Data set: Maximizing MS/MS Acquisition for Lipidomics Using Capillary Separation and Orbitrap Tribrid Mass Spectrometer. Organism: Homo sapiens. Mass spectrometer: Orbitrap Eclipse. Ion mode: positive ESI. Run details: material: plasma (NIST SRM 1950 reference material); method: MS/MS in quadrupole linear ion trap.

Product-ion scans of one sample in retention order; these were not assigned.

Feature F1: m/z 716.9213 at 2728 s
511.921:100 469.936:74 385.802:70 606.970:55 580.014:53 427.790:51 515.798:41 442.709:33 593.004:33 400.677:28 543.981:28 384.801:27 565.909:26 401.808:25

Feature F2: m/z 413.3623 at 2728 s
357.765:100 85.065:63 71.034:58 101.137:50 111.024:40 56.960:37 357.099:32 301.200:31 97.090:17 121.117:16 82.935:16 267.237:16 355.732:16 189.059:16

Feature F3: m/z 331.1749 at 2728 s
99.012:100 57.031:11 95.090:10 72.975:8 83.058:8 313.270:8 270.893:8 71.016:7 90.972:7 54.936:7 229.060:7 176.903:6 121.099:6 174.967:6

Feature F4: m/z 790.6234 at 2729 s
184.023:100 184.985:27 186.100:8 731.643:7 142.137:6 86.001:5 519.447:4 482.257:4 607.717:4

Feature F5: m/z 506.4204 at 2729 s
88.057:100 73.958:11 102.040:6 301.367:5 202.052:4 133.085:4 420.221:4 413.891:4 285.213:4 116.047:4 123.023:4 346.333:3 336.754:3 284.713:3

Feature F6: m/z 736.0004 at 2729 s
102.140:100 657.739:67 524.930:57 551.941:43 425.934:41 74.014:40 383.719:30 511.816:29 509.791:28 544.844:28 486.258:28 618.885:26 384.333:24 607.328:24

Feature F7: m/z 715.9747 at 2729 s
511.857:100 385.757:62 427.681:53 469.841:50 426.763:48 607.029:40 515.884:32 579.947:30 522.831:28 484.786:25 428.139:25 510.925:22 543.890:20 384.715:20

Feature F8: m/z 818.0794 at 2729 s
552.854:100 183.860:88 184.172:79 356.376:50 355.099:48 185.041:41 510.891:37 355.879:36 526.857:35 623.174:35 469.057:34 621.910:34 521.249:34 480.102:33

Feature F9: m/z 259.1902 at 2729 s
123.097:100 147.079:72 111.046:62 175.072:62 101.051:55 56.956:53 217.075:49 133.107:44 54.988:42 68.976:41 161.004:40 107.110:37 129.008:36 98.971:32

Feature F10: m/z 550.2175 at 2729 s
384.744:100 426.827:61 468.881:35 356.843:19 510.913:14 240.097:7 241.178:6 239.161:6 356.297:6 227.141:4 242.035:3 222.110:3

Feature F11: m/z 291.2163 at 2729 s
121.053:100 57.022:56 196.924:34 58.926:33 105.049:28 123.037:25 213.050:15 178.851:15 147.184:14 135.051:13 273.296:13 133.063:12 83.077:11 249.038:11

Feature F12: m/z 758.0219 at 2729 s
184.069:100 299.032:48 358.960:24 415.063:15 355.067:14 384.781:14 553.124:13 429.129:13 239.141:12 149.021:9 503.010:9 166.988:8 225.115:8 510.968:6
